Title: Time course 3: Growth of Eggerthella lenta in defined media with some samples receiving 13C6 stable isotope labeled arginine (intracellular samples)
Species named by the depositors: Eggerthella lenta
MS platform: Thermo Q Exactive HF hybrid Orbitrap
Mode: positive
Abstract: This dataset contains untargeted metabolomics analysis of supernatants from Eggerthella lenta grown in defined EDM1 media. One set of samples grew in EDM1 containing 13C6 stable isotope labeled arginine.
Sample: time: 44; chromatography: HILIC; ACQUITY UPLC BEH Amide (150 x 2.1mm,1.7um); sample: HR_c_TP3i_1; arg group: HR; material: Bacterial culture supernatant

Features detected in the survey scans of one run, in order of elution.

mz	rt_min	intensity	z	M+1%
198.177	3.04	3.2e5	-	-
182.977	3.04	1.6e5	-	-
182.977	3.04	1.5e5	-	-
99.969	3.04	5.5e4	-	-
140.967	3.04	5.2e4	-	-
366.798	3.04	4.8e4	-	-
168.920	3.04	4.1e4	-	-
214.127	3.05	6.7e4	-	-
144.977	3.05	6.0e4	-	-
193.170	3.05	4.6e4	-	-
183.002	3.06	4.8e4	-	-
214.146	3.07	2.7e5	-	-
196.220	3.07	8.0e4	-	-
138.096	3.07	4.6e4	-	-
214.112	3.08	2.0e5	-	-
300.199	3.08	1.6e5	2	32
197.168	3.08	1.1e5	-	-
196.184	3.08	8.4e4	-	-
99.014	3.08	7.3e4	-	-
599.391	3.08	4.9e4	-	-
138.085	3.08	4.8e4	-	-
139.089	3.08	4.5e4	-	-
462.147	3.08	4.0e4	-	-
96.961	3.09	1.2e5	-	-
196.152	3.09	9.3e4	-	-
404.817	3.09	6.4e4	-	-
193.106	3.09	4.1e4	-	-
214.033	3.10	2.9e5	-	-
196.181	3.10	2.6e5	-	-
196.121	3.10	7.9e4	-	-
140.967	3.10	5.7e4	-	-
228.008	3.10	5.0e4	-	-
218.091	3.10	4.5e4	-	-
272.186	3.11	6.9e4	-	-
228.232	3.11	6.0e4	-	-
248.863	3.11	5.0e4	-	-
165.114	3.11	4.8e4	-	-
268.140	3.11	3.9e4	-	-
214.150	3.12	2.6e5	-	-
196.159	3.12	2.3e5	-	-
438.379	3.12	5.1e4	-	-
158.020	3.12	4.4e4	-	-
175.119	3.12	4.3e4	-	-
214.144	3.13	1.9e5	-	-
126.128	3.13	4.4e4	-	-
214.180	3.13	4.4e4	-	-
75.100	3.15	3.2e5	-	-
198.177	3.15	3.0e5	-	-
196.156	3.15	1.0e5	-	-
214.130	3.15	5.8e4	-	-
164.107	3.15	5.1e4	-	-
118.123	3.16	1.4e5	-	-
302.270	3.17	1.2e5	-	-
214.123	3.17	8.9e4	-	-
435.820	3.17	5.2e4	-	-
214.053	3.17	5.1e4	-	-
214.109	3.18	3.7e5	-	-
184.989	3.18	9.7e4	-	-
240.233	3.18	9.2e4	-	-
183.002	3.18	7.2e4	-	-
138.098	3.18	6.8e4	-	-
217.098	3.18	6.0e4	-	-
231.130	3.18	5.7e4	-	-
313.929	3.18	4.4e4	-	-
176.144	3.18	4.2e4	-	-
218.091	3.18	4.0e4	-	-
404.301	3.18	4.0e4	-	-
200.075	3.18	3.9e4	-	-
166.098	3.19	1.4e5	-	-
176.074	3.19	1.4e5	-	-
183.030	3.19	6.7e4	-	-
94.065	3.19	5.6e4	-	-
192.160	3.19	5.3e4	-	-
100.039	3.19	4.6e4	-	-
109.023	3.19	4.2e4	-	-
258.243	3.20	6.2e4	-	-
146.097	3.20	4.0e4	-	-
92.037	3.21	5.0e5	-	-
214.036	3.21	1.2e5	-	-
223.054	3.21	6.1e4	-	-
187.144	3.22	1.8e5	-	-
96.961	3.22	1.1e5	-	-
198.196	3.22	7.8e4	-	-
119.975	3.22	4.0e4	-	-
214.032	3.26	3.1e5	1	11
160.133	3.26	2.2e5	1	12
215.105	3.26	1.1e5	-	-
144.975	3.26	5.8e4	-	-
184.540	3.26	4.6e4	-	-
214.135	3.27	5.3e4	-	-
260.259	3.27	4.6e4	-	-
214.116	3.28	1.1e5	-	-
213.974	3.28	4.6e4	-	-
198.177	3.29	2.3e5	-	-
141.953	3.29	1.6e5	-	-
214.978	3.29	8.9e4	-	-
214.057	3.29	6.2e4	-	-
99.013	3.29	5.7e4	-	-
449.815	3.29	5.6e4	-	-
208.154	3.29	8.6e4	-	-
159.027	3.29	6.7e4	-	-
229.200	3.29	4.0e4	-	-
227.220	3.29	3.9e4	-	-
220.118	3.30	9.8e4	-	-
197.169	3.30	8.0e4	-	-
218.091	3.30	4.7e4	-	-
170.081	3.35	2.1e5	-	-
99.014	3.35	6.5e4	-	-
237.006	3.35	2.1e5	-	-
197.168	3.35	1.2e5	-	-
213.208	3.35	7.7e4	-	-
233.122	3.35	5.7e4	-	-
140.967	3.35	4.8e4	-	-
337.122	3.35	4.2e4	-	-
182.976	3.36	1.7e5	-	-
214.064	3.36	1.1e5	-	-
359.237	3.36	9.5e4	-	-
99.969	3.36	5.4e4	-	-
258.886	3.36	5.0e4	-	-
200.074	3.36	4.9e4	-	-
394.353	3.36	4.9e4	-	-
214.130	3.36	4.9e4	-	-
377.957	3.36	4.3e4	-	-
196.159	3.37	2.4e5	-	-
214.204	3.38	4.4e4	-	-
214.972	3.39	1.3e5	-	-
213.213	3.39	1.3e5	-	-
198.196	3.39	9.2e4	-	-
215.105	3.39	8.8e4	-	-
140.967	3.39	5.5e4	-	-
193.106	3.39	4.4e4	-	-
184.134	3.39	4.3e4	-	-
183.032	3.39	4.2e4	-	-
195.399	3.39	4.0e4	-	-
158.024	3.41	1.2e5	-	-
194.118	3.42	3.9e4	-	-
72.081	3.43	6.5e5	-	-
142.159	3.43	6.0e4	-	-
214.210	3.44	4.2e4	-	-
183.985	3.45	1.4e5	-	-
121.040	3.45	7.9e4	-	-
221.994	3.45	4.0e4	-	-
99.055	3.46	5.1e4	-	-
300.199	3.47	3.3e5	2	47
214.109	3.47	3.1e5	-	-
214.067	3.47	2.3e5	-	-
196.187	3.47	8.3e4	-	-
182.973	3.47	6.5e4	-	-
599.391	3.47	5.3e4	-	-
214.148	3.48	2.9e5	-	-
112.112	3.48	1.1e5	-	-
318.228	3.48	1.0e5	-	-
304.285	3.48	1.0e5	-	-
196.221	3.48	7.7e4	-	-
408.788	3.48	7.5e4	-	-
140.967	3.48	6.4e4	-	-
196.150	3.48	6.3e4	-	-
404.817	3.48	6.1e4	-	-
140.144	3.48	5.7e4	-	-
229.200	3.48	4.7e4	-	-
228.008	3.48	4.6e4	-	-
110.522	3.48	4.2e4	-	-
363.790	3.48	4.0e4	-	-
314.015	3.48	4.0e4	-	-
198.237	3.48	3.9e4	-	-
214.029	3.49	2.5e5	-	-
218.154	3.49	8.6e4	-	-
238.123	3.49	6.7e4	-	-
196.117	3.49	6.5e4	-	-
182.154	3.49	4.9e4	-	-
78.042	3.49	4.5e4	-	-
176.144	3.49	3.9e4	-	-
350.327	3.49	3.9e4	-	-
219.048	3.50	4.7e4	-	-
230.248	3.50	4.7e4	-	-
182.940	3.51	4.9e4	-	-
214.064	3.52	1.2e5	-	-
197.168	3.52	1.2e5	-	-
182.972	3.52	6.1e4	-	-
214.058	3.52	5.1e4	-	-
179.064	3.52	4.4e4	-	-
194.118	3.54	4.9e4	-	-
88.112	3.55	6.1e5	-	-
214.151	3.55	1.7e5	-	-
213.207	3.55	5.6e4	-	-
225.205	3.55	4.4e4	-	-
231.103	3.56	5.7e4	-	-
437.797	3.56	4.2e4	-	-
176.144	3.56	4.1e4	-	-
106.050	3.56	4.0e4	-	-
198.174	3.57	8.1e4	-	-
206.067	3.57	4.3e4	-	-
214.204	3.57	4.3e4	-	-
213.974	3.57	4.2e4	-	-
115.964	3.58	1.1e5	-	-
119.975	3.58	4.0e4	-	-
196.184	3.59	1.0e5	-	-
214.042	3.59	5.4e4	-	-
109.101	3.61	4.1e4	-	-
210.185	3.61	3.9e4	-	-
